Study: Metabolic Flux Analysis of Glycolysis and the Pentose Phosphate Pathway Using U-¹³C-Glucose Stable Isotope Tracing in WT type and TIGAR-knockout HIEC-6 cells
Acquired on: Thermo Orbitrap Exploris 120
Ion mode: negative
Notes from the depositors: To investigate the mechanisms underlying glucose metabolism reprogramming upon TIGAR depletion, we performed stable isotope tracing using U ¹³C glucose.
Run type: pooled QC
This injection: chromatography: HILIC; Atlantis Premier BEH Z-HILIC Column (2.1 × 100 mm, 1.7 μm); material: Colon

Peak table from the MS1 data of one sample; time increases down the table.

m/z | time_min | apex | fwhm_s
161.0217 | 7.08 | 1.1e5 | 2
194.8906 | 7.08 | 5.8e4 | 57
237.9921 | 7.08 | 4.7e4 | 12
250.9758 | 7.08 | 3.5e4 | 2
159.0425 | 7.08 | 3.1e4 | 2
184.9846 | 7.08 | 3.1e4 | 2
288.9791 | 7.08 | 2.9e4 | 2
217.0659 | 7.08 | 2.7e4 | 2
157.0394 | 7.08 | 2.7e4 | 2
194.9776 | 7.08 | 2.3e4 | 6
174.9008 | 7.09 | 6.2e4 | 57
341.1915 | 7.09 | 3.0e4 | 7
237.9162 | 7.09 | 2.9e4 | 13
172.9579 | 7.10 | 2.1e5 | 14
313.1856 | 7.10 | 2.1e5 | 7
266.9090 | 7.10 | 8.9e4 | 12
232.9247 | 7.10 | 4.8e4 | 14
305.0427 | 7.10 | 2.3e4 | 12
166.9837 | 7.11 | 1.4e5 | 18
321.0601 | 7.11 | 1.1e5 | 12
203.0568 | 7.11 | 1.0e5 | 9
384.0977 | 7.11 | 9.3e4 | 6
191.0196 | 7.11 | 6.0e4 | 8
298.0135 | 7.11 | 5.9e4 | 14
178.8928 | 7.11 | 5.0e4 | 53
178.9839 | 7.11 | 3.9e4 | 10
275.9662 | 7.11 | 3.6e4 | 7
298.9948 | 7.11 | 3.2e4 | 13
299.9925 | 7.11 | 2.9e4 | 12
178.0718 | 7.11 | 2.9e4 | 7
300.0100 | 7.11 | 2.5e4 | 10
262.0366 | 7.11 | 1.5e5 | 13
230.0757 | 7.11 | 1.2e5 | 7
265.0570 | 7.11 | 9.8e4 | 10
263.0338 | 7.11 | 6.3e4 | 11
234.9596 | 7.11 | 4.3e4 | 54
185.0906 | 7.11 | 4.3e4 | 9
155.9469 | 7.11 | 4.0e4 | 14
360.9705 | 7.11 | 2.9e4 | 26
200.9317 | 7.11 | 2.3e4 | 17
314.9301 | 7.12 | 2.1e5 | 16
298.1295 | 7.12 | 8.2e4 | 15
193.9109 | 7.12 | 5.2e4 | 68
196.9099 | 7.13 | 2.4e5 | 73
261.0390 | 7.13 | 1.8e5 | 12
177.8952 | 7.13 | 1.6e5 | 66
284.9195 | 7.13 | 1.6e5 | 13
197.9029 | 7.13 | 1.0e5 | 70
273.9690 | 7.13 | 6.4e4 | 6
269.1394 | 7.13 | 3.6e4 | 14
287.1097 | 7.13 | 2.8e4 | 10
303.0876 | 7.13 | 2.7e4 | 9
369.0418 | 7.13 | 2.6e4 | 14
237.9522 | 7.14 | 1.0e5 | 51
217.0492 | 7.15 | 3.0e4 | 10
383.0997 | 7.15 | 2.6e4 | 7
393.1010 | 7.15 | 2.5e4 | 23
285.9195 | 7.15 | 4.1e4 | 11
194.9775 | 7.16 | 2.3e4 | 8
161.0217 | 7.17 | 1.3e5 | 2
160.0377 | 7.17 | 1.0e5 | 2
157.0395 | 7.17 | 3.0e4 | 3
159.0426 | 7.17 | 3.0e4 | 2
227.0743 | 7.17 | 2.9e4 | 2
217.0661 | 7.17 | 2.6e4 | 3
195.8939 | 7.17 | 2.4e4 | 61
305.9793 | 7.18 | 5.0e4 | 106
371.5381 | 7.20 | 2.9e4 | 6
275.8795 | 7.20 | 2.6e4 | 24
238.9501 | 7.21 | 4.1e4 | 50
308.0435 | 7.21 | 2.4e4 | 14
234.8722 | 7.39 | 1.5e5 | 20
369.9250 | 7.39 | 4.8e4 | 70
237.8711 | 7.39 | 1.8e5 | 18
218.8521 | 7.39 | 7.6e4 | 75
256.8199 | 7.39 | 2.3e4 | 19
156.8949 | 7.40 | 5.2e4 | 17
238.8700 | 7.42 | 1.8e5 | 21
338.7950 | 7.42 | 9.1e4 | 17
162.8934 | 7.42 | 8.7e4 | 20
337.7962 | 7.42 | 7.8e4 | 20
159.8928 | 7.42 | 7.5e4 | 66
336.7956 | 7.42 | 4.6e4 | 18
259.8190 | 7.42 | 2.5e4 | 17
242.8729 | 7.43 | 1.1e5 | 17
260.8179 | 7.43 | 2.8e4 | 19
340.7957 | 7.43 | 1.2e5 | 19
239.8712 | 7.43 | 1.0e5 | 19
236.8703 | 7.43 | 1.0e5 | 20
334.7977 | 7.43 | 6.7e4 | 17
262.8186 | 7.43 | 4.7e4 | 15
239.8357 | 7.43 | 2.4e4 | 136
160.8926 | 7.44 | 6.6e4 | 19
276.8204 | 7.45 | 6.5e4 | 54
377.9143 | 7.45 | 2.9e4 | 52
199.8509 | 7.46 | 8.6e4 | 138
339.7959 | 7.46 | 6.2e4 | 17
292.8365 | 7.46 | 5.1e4 | 49
161.8940 | 7.47 | 4.0e4 | 16
158.8932 | 7.47 | 3.6e4 | 17
164.8953 | 7.48 | 3.9e4 | 19
295.9111 | 7.49 | 2.7e4 | 35
320.8387 | 7.51 | 4.4e4 | 90
174.9685 | 7.51 | 2.4e4 | 93
302.0517 | 7.53 | 4.0e4 | 53
214.8593 | 7.54 | 1.2e5 | 76
180.8421 | 7.58 | 4.9e4 | 139
178.8441 | 7.63 | 4.8e4 | 139
316.9787 | 7.64 | 3.8e4 | 75
232.8693 | 7.65 | 5.7e4 | 98
188.8792 | 7.68 | 2.7e4 | 104
240.0512 | 7.75 | 2.5e4 | 47
268.9436 | 7.76 | 4.8e4 | 31
397.8732 | 7.77 | 2.4e4 | 88
233.8671 | 7.94 | 7.7e4 | 109
218.9582 | 8.01 | 9.0e4 | 121
217.9603 | 8.01 | 4.3e4 | 93
213.9261 | 8.22 | 4.6e4 | 90
211.9292 | 8.27 | 1.3e5 | 100
210.9312 | 8.27 | 7.4e4 | 91
212.9273 | 8.36 | 4.0e4 | 92
167.9393 | 8.36 | 2.9e4 | 94
229.9298 | 8.39 | 1.0e5 | 138
290.8946 | 8.48 | 3.1e4 | 108
288.8988 | 8.50 | 6.1e4 | 124
211.9193 | 8.57 | 9.2e4 | 137
271.9404 | 8.59 | 1.2e5 | 134
353.9434 | 8.61 | 2.4e4 | 98
187.8847 | 8.69 | 3.8e4 | 92
286.9738 | 8.69 | 2.6e4 | 68
302.9166 | 8.71 | 4.1e4 | 115
246.9811 | 8.73 | 7.6e4 | 92
328.9841 | 8.79 | 4.6e4 | 103
262.9556 | 8.80 | 2.3e4 | 94
210.9215 | 8.83 | 4.3e4 | 71
392.9765 | 8.92 | 3.7e4 | 123
210.8214 | 8.94 | 3.7e4 | 70
209.8227 | 8.96 | 8.1e4 | 75
223.0206 | 8.96 | 6.2e4 | 128
220.9135 | 8.98 | 9.8e4 | 86
204.9706 | 8.98 | 4.4e4 | 60
211.8199 | 8.98 | 3.3e4 | 72
270.9425 | 8.98 | 3.0e4 | 67
270.1346 | 8.99 | 1.4e5 | 88
169.9927 | 8.99 | 4.0e4 | 93
156.9211 | 8.99 | 2.8e4 | 61
241.1445 | 9.01 | 4.9e4 | 101
186.8770 | 9.06 | 2.5e4 | 56
282.2519 | 9.07 | 3.7e4 | 56
254.2206 | 9.07 | 2.9e4 | 46
387.0259 | 9.07 | 2.9e4 | 83
278.8720 | 9.10 | 3.6e4 | 51
212.0750 | 9.13 | 1.7e5 | 101
305.0230 | 9.15 | 5.5e4 | 102
208.8248 | 9.16 | 6.3e4 | 68
205.8853 | 9.16 | 2.4e4 | 48
277.1445 | 9.16 | 2.3e4 | 52
197.1546 | 9.16 | 9.9e4 | 114
289.8968 | 9.16 | 3.9e4 | 76
163.8403 | 9.17 | 1.4e5 | 42
241.0564 | 9.17 | 3.6e4 | 52
196.8690 | 9.19 | 6.0e4 | 44
219.1754 | 9.19 | 3.2e4 | 86
311.1685 | 9.20 | 2.6e4 | 48
378.7533 | 9.20 | 2.4e4 | 44
213.1859 | 9.21 | 2.6e4 | 50
385.9747 | 9.21 | 6.6e4 | 121
353.0695 | 9.21 | 4.2e4 | 160
239.9127 | 9.21 | 2.9e4 | 41
221.1547 | 9.22 | 4.8e4 | 52
240.0587 | 9.22 | 4.8e4 | 50
222.9368 | 9.22 | 3.3e4 | 56
254.9608 | 9.22 | 2.3e4 | 49
256.2362 | 9.23 | 1.6e5 | 72
224.0272 | 9.23 | 1.5e5 | 64
167.8342 | 9.23 | 4.6e4 | 43
165.8373 | 9.24 | 1.4e5 | 42
178.9030 | 9.24 | 3.7e4 | 50
254.1398 | 9.25 | 9.6e4 | 57
236.8875 | 9.25 | 2.9e4 | 78
187.8749 | 9.26 | 3.3e4 | 66
195.1390 | 9.27 | 2.8e4 | 60
254.8276 | 9.27 | 3.1e4 | 39
316.7783 | 9.28 | 2.5e4 | 50
317.2848 | 9.28 | 2.4e4 | 125
238.0720 | 9.28 | 2.4e4 | 79
296.7942 | 9.31 | 2.8e4 | 48
213.0784 | 9.32 | 2.3e4 | 75
265.1479 | 9.32 | 1.0e5 | 90
309.1719 | 9.32 | 4.4e4 | 62
280.1554 | 9.32 | 2.9e4 | 51
269.1394 | 9.33 | 3.9e4 | 58
249.1495 | 9.33 | 3.8e4 | 54
210.1580 | 9.33 | 3.5e4 | 40
317.1394 | 9.33 | 3.4e4 | 86
205.1597 | 9.33 | 3.4e4 | 50
211.1339 | 9.34 | 1.3e5 | 62
257.8463 | 9.34 | 4.0e4 | 42
154.0636 | 9.34 | 3.0e4 | 55
294.1793 | 9.36 | 3.1e4 | 50
